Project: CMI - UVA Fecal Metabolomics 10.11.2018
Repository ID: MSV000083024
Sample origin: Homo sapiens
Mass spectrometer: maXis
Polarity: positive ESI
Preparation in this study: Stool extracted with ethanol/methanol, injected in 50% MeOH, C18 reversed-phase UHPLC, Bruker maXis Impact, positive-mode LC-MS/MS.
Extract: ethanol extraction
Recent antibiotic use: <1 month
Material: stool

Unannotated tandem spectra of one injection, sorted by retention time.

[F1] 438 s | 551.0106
ms2 = [(95.012, 348), (115.964, 1000), (117.961, 352), (135.088, 243), (135.924, 338), (191.000, 262), (223.066, 600), (225.044, 338), (227.023, 376), (229.922, 319), (244.166, 233), (285.020, 333), (321.941, 224), (355.066, 267), (371.097, 333), (372.096, 276), (395.879, 224), (432.015, 238), (433.952, 238), (469.490, 324), (528.488, 252), (536.997, 376)]

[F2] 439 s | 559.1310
ms2 = [(75.041, 57), (115.037, 55), (125.098, 62), (133.935, 57), (215.127, 86), (223.067, 103), (225.058, 112), (227.042, 68), (244.876, 68), (263.042, 51), (266.997, 58), (269.983, 65), (277.168, 86), (285.027, 68), (301.154, 119), (302.056, 57), (354.083, 67), (376.137, 57), (431.654, 55), (478.671, 59), (503.125, 57), (559.134, 1000)]

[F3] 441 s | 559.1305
ms2 = [(81.070, 65), (112.943, 57), (121.101, 65), (157.098, 58), (181.117, 49), (183.854, 48), (205.859, 59), (207.037, 67), (209.805, 59), (222.074, 55), (223.067, 76), (225.038, 86), (227.041, 94), (285.028, 50), (286.990, 49), (299.064, 68), (337.101, 53), (357.071, 66), (373.097, 63), (397.755, 54), (421.292, 52), (559.132, 1000)]

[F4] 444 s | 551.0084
ms2 = [(95.011, 1000), (102.943, 249), (110.976, 189), (115.966, 537), (116.985, 219), (117.959, 647), (117.980, 189), (133.975, 398), (187.026, 229), (228.927, 219), (244.924, 194), (247.927, 214), (248.917, 209), (337.109, 403), (441.470, 577), (453.957, 284), (471.977, 358), (472.491, 279), (473.981, 194), (498.486, 293), (509.963, 264), (537.006, 831)]

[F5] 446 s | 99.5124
ms2 = [(76.933, 25), (78.998, 190), (88.002, 115), (88.115, 27), (89.001, 137), (97.009, 1000), (97.098, 34), (98.008, 160)]

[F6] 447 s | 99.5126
ms2 = [(88.005, 271), (89.003, 104), (92.948, 57), (97.010, 1000), (98.006, 118)]

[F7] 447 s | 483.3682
ms2 = [(81.071, 228), (83.087, 138), (84.089, 111), (97.103, 178), (98.110, 98), (107.081, 111), (125.098, 425), (125.131, 105), (126.061, 132), (171.105, 203), (172.104, 120), (174.983, 98), (183.175, 111), (221.117, 98), (227.132, 160), (233.072, 145), (244.063, 114), (272.900, 105), (362.006, 105), (383.351, 105), (481.357, 172), (483.371, 1000)]

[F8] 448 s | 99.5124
ms2 = [(78.999, 92), (83.997, 102), (88.005, 987), (89.001, 207), (97.010, 1000), (98.003, 86)]

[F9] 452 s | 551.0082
ms2 = [(95.009, 326), (115.965, 1000), (117.960, 235), (133.975, 146), (183.068, 87), (212.896, 89), (229.919, 193), (246.917, 102), (294.915, 85), (321.926, 87), (324.860, 85), (393.868, 87), (427.352, 83), (444.115, 87), (469.481, 87), (473.983, 87), (480.994, 133), (481.992, 161), (528.001, 139), (538.990, 120), (544.003, 85), (549.381, 135)]

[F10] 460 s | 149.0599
ms2 = [(77.040, 83), (98.948, 112), (105.033, 428), (106.037, 96), (106.064, 54), (116.974, 188), (117.963, 153), (126.959, 105), (149.062, 1000)]

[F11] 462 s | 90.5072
ms2 = [(88.005, 1000), (88.507, 172), (88.998, 172)]

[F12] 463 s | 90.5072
ms2 = [(78.612, 402), (78.999, 419), (88.007, 1000), (88.505, 325), (89.001, 573)]

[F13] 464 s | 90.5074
ms2 = [(78.930, 145), (78.999, 185), (88.006, 1000), (88.506, 285)]

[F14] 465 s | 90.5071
ms2 = [(78.998, 203), (79.996, 112), (88.004, 1000), (89.005, 198)]

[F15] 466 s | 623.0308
ms2 = [(125.990, 434), (243.940, 471), (245.939, 495), (246.922, 290), (247.934, 316), (268.987, 239), (269.938, 316), (287.942, 263), (288.941, 229), (290.931, 252), (311.941, 242), (329.957, 249), (331.955, 377), (349.963, 249), (351.957, 286), (373.972, 296), (393.973, 374), (455.988, 263), (475.987, 323), (540.001, 515), (620.447, 256), (623.029, 1000)]

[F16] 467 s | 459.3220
ms2 = [(97.104, 96), (119.088, 136), (122.071, 88), (127.057, 90), (130.071, 86), (135.120, 98), (145.103, 140), (161.128, 80), (181.092, 80), (215.154, 88), (217.193, 106), (275.280, 72), (325.304, 114), (376.837, 86), (399.370, 98), (409.348, 192), (411.845, 72), (422.183, 76), (427.362, 98), (445.366, 98), (457.456, 80), (459.321, 1000)]

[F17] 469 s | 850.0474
ms2 = [(185.949, 42), (212.913, 74), (225.928, 63), (227.927, 120), (228.910, 85), (243.939, 50), (245.935, 93), (247.931, 51), (300.820, 39), (317.939, 42), (471.961, 43), (505.357, 45), (543.961, 46), (563.962, 61), (583.973, 75), (655.983, 50), (656.023, 47), (675.984, 96), (808.000, 1000), (809.007, 129), (810.006, 49), (850.057, 126)]

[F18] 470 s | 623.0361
ms2 = [(125.991, 577), (204.973, 330), (207.921, 247), (212.917, 333), (227.928, 488), (228.912, 244), (229.923, 385), (243.944, 287), (245.940, 313), (246.919, 282), (247.928, 350), (248.917, 264), (250.916, 287), (267.938, 411), (289.942, 250), (290.930, 437), (331.958, 310), (413.978, 302), (455.990, 773), (475.996, 282), (540.009, 451), (623.036, 1000)]

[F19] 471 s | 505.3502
ms2 = [(123.043, 82), (137.006, 75), (153.126, 66), (168.988, 47), (203.997, 63), (232.977, 52), (250.110, 47), (275.270, 70), (303.060, 87), (329.081, 57), (338.115, 61), (346.115, 89), (367.711, 63), (404.232, 59), (420.048, 51), (427.176, 77), (462.178, 64), (502.330, 57), (503.280, 71), (503.357, 124), (503.448, 85), (505.347, 1000)]

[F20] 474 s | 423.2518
ms2 = [(111.113, 272), (116.984, 302), (130.982, 265), (132.996, 228), (140.985, 258), (160.992, 261), (170.993, 213), (174.991, 220), (176.990, 280), (177.010, 321), (181.038, 284), (184.984, 287), (185.010, 220), (189.012, 224), (239.111, 213), (257.112, 280), (341.204, 351), (359.210, 1000), (377.223, 757), (379.230, 399), (395.230, 959), (397.232, 354)]

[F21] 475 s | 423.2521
ms2 = [(145.019, 215), (153.000, 262), (156.977, 176), (158.996, 349), (170.995, 148), (174.994, 304), (180.996, 148), (181.051, 168), (183.065, 159), (189.005, 433), (191.014, 170), (255.088, 193), (293.123, 193), (295.123, 151), (341.207, 215), (359.211, 938), (360.211, 344), (377.220, 422), (378.227, 156), (379.214, 212), (395.231, 1000), (396.234, 333)]

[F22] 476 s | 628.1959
ms2 = [(190.998, 170), (207.033, 306), (209.010, 157), (223.063, 820), (225.045, 671), (227.043, 228), (248.988, 218), (265.021, 311), (266.998, 400), (267.136, 157), (268.982, 397), (283.028, 243), (285.014, 448), (299.064, 711), (300.066, 238), (301.062, 180), (355.069, 1000), (356.073, 311), (359.020, 144), (371.104, 511), (429.092, 286), (445.127, 185)]

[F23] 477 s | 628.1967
ms2 = [(149.045, 204), (207.031, 368), (223.065, 1000), (225.046, 389), (227.035, 204), (248.988, 162), (265.018, 192), (266.997, 447), (268.977, 303), (281.047, 215), (285.014, 377), (297.085, 380), (299.061, 386), (355.068, 766), (356.071, 252), (357.064, 188), (359.031, 565), (371.104, 759), (372.109, 361), (373.098, 377), (429.093, 215), (430.100, 171)]

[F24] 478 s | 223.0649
ms2 = [(82.943, 212), (114.959, 176), (135.025, 188), (137.962, 151), (139.922, 158), (141.086, 200), (153.956, 164), (155.922, 176), (159.944, 158), (160.955, 188), (162.973, 406), (176.990, 188), (179.964, 212), (189.021, 127), (191.000, 533), (192.007, 309), (200.975, 382), (205.173, 85), (207.030, 563), (208.068, 194), (209.020, 206), (223.062, 1000)]

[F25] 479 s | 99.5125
ms2 = [(77.007, 46), (79.000, 230), (79.998, 57), (84.993, 62), (87.006, 82), (88.005, 515), (89.003, 170), (89.118, 36), (96.965, 44), (97.009, 1000), (97.083, 34), (97.122, 24), (98.006, 343)]

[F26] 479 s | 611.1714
ms2 = [(149.042, 121), (191.006, 183), (202.082, 129), (223.063, 202), (224.065, 145), (225.044, 362), (227.032, 124), (250.968, 137), (266.995, 183), (268.003, 240), (268.992, 191), (281.054, 264), (285.011, 165), (286.009, 240), (299.057, 171), (300.063, 181), (355.077, 486), (356.073, 481), (371.097, 300), (372.108, 240), (447.128, 171), (609.360, 1000)]

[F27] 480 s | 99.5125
ms2 = [(79.001, 242), (83.994, 216), (84.941, 104), (88.005, 968), (88.069, 37), (97.010, 1000), (98.002, 141)]

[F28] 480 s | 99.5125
ms2 = [(77.096, 80), (78.980, 71), (78.999, 226), (83.997, 59), (84.944, 30), (88.006, 642), (89.005, 127), (91.009, 65), (92.967, 26), (97.010, 1000), (97.104, 52), (98.006, 222)]

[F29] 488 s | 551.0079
ms2 = [(91.977, 160), (95.010, 637), (96.082, 278), (101.059, 198), (115.965, 1000), (117.963, 217), (133.977, 160), (142.082, 156), (149.946, 184), (212.936, 170), (232.920, 170), (240.158, 160), (247.932, 590), (249.893, 179), (264.272, 302), (307.796, 165), (309.984, 269), (450.483, 198), (462.715, 175), (472.481, 208), (473.984, 165), (497.492, 226)]

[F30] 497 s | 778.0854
ms2 = [(116.058, 67), (144.950, 69), (155.984, 81), (180.976, 92), (184.070, 124), (191.114, 71), (202.011, 69), (227.812, 71), (233.979, 85), (241.948, 73), (243.941, 110), (246.932, 76), (295.934, 90), (352.283, 76), (378.707, 69), (383.343, 83), (445.377, 87), (692.877, 69), (693.994, 1000), (694.992, 172), (756.565, 80), (775.534, 71)]
